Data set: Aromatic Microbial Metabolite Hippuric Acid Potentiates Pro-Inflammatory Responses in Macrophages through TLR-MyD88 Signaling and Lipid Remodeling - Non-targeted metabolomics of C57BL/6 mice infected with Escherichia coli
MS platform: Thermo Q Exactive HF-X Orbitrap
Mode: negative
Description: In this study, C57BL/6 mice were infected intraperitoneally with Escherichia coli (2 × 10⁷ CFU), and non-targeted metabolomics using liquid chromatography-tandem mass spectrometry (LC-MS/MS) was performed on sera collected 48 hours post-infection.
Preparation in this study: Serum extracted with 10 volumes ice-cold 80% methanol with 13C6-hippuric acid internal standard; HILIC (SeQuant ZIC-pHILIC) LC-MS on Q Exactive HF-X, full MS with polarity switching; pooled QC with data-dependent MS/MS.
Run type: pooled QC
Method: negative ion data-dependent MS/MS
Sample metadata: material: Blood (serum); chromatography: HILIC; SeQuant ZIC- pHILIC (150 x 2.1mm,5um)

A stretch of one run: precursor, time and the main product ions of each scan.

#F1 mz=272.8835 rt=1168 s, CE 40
116.9286	999
272.8837	317

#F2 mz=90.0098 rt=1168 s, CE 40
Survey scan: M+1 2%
90.0098	999

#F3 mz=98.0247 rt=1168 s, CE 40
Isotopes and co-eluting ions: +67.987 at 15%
58.3913	84
66.6076	74
83.8346	83
98.0248	999

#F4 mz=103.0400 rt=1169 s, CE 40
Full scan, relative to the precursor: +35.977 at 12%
56.0677	674
80.5721	692
97.6193	999

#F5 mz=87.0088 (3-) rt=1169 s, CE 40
78.9591	999

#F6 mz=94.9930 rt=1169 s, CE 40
76.9701	999
94.9929	80

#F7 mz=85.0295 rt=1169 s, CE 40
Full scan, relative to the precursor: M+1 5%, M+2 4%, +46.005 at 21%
50.5374	276
57.0343	256
85.0296	999

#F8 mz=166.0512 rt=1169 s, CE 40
79.9573	568
80.9652	30
136.0527	26
150.0093	25
166.0542	999

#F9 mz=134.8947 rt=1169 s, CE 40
63.9205	42
93.0345	67
107.0500	61
134.8947	999

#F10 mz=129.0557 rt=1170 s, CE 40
54.9141	999

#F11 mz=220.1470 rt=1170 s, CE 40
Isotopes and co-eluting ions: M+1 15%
148.0531	61
205.1236	298
220.1470	999

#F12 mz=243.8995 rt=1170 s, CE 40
61.9882	999
197.9066	211
243.8995	327

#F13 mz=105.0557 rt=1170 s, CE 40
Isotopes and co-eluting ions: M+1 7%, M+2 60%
57.8061	727
59.0136	999
63.3026	755

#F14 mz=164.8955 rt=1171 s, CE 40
74.9908	87
91.0220	43
121.0295	202
149.0095	999
164.8956	565

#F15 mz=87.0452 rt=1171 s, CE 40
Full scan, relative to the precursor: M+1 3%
50.1086	37
58.9694	30
64.3255	35
64.5062	32
67.8326	31
68.3490	31
77.6044	33
78.9590	739
87.0452	999

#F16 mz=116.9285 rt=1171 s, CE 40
100.9259	999

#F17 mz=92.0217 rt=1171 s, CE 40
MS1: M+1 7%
59.9672	59
60.9668	69
65.0145	129
74.9908	163
75.9904	999
75.9944	161
92.0212	104

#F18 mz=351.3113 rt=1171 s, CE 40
62.9641	48
76.0586	42
78.9590	116
102.1269	41
102.1376	48
116.9286	999
117.9289	126
144.1343	44
239.1120	42
332.8463	51
342.3062	388

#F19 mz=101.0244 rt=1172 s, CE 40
51.7039	948
52.5597	951
54.4655	874
82.8457	824
87.2168	999

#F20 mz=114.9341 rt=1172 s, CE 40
71.0500	73
97.9313	393
114.9341	999

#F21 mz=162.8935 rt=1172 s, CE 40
56.9956	46
61.9881	38
116.9208	478
133.0658	306
145.8900	42
147.0815	87
162.8936	999

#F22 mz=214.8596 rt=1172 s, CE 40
78.9593	43
90.9236	69
99.0482	44
106.0185	44
114.9339	335
116.9287	344
196.9269	80
197.8567	999
214.8595	723

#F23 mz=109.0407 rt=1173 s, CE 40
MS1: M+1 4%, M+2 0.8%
54.0269	745
56.9369	805
71.8962	999
80.1065	813
88.8762	943
94.9499	807
102.0480	743

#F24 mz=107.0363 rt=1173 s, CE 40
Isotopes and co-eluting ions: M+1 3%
65.0144	999
79.2902	701
85.4180	809

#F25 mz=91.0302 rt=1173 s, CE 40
59.9671	59
74.9908	999

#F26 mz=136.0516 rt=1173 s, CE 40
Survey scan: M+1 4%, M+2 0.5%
109.9418	999
111.8403	297

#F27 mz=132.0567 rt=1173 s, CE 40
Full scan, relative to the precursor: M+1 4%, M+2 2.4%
67.8214	996
79.2706	935
79.9592	767
87.4583	742
115.2404	999

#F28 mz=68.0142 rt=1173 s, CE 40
50.1106	737
59.9303	820
62.3435	920
63.1225	776
68.0141	999

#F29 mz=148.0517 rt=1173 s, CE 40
83.2371	978
120.1369	999

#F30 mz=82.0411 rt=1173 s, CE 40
50.2327	741
68.6100	999
80.4721	749

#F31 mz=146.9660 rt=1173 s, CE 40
61.9882	999
66.8436	106
68.5805	110
125.8266	123

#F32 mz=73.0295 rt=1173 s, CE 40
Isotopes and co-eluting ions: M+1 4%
73.0295	999

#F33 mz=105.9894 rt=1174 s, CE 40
59.9964	999
78.9589	693
82.0929	191

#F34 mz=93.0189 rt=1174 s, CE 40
65.0396	999
73.0116	249
74.9907	704
76.9876	553

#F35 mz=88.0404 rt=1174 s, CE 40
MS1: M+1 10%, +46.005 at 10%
52.4430	324
82.8593	293
88.0404	999

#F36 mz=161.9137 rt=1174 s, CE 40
115.9207	999
161.9138	161

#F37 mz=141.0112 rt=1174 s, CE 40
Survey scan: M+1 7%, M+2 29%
57.7877	171
75.8529	169
96.6943	158
108.3445	158
110.5594	162
141.0122	999

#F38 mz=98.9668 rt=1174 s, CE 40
53.4232	731
57.0343	999
67.4549	637
83.2777	707

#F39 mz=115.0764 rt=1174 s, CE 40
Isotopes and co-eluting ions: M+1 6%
63.0536	44
65.3493	47
69.5287	54
99.9258	999

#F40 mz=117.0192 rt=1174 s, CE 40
99.9258	999
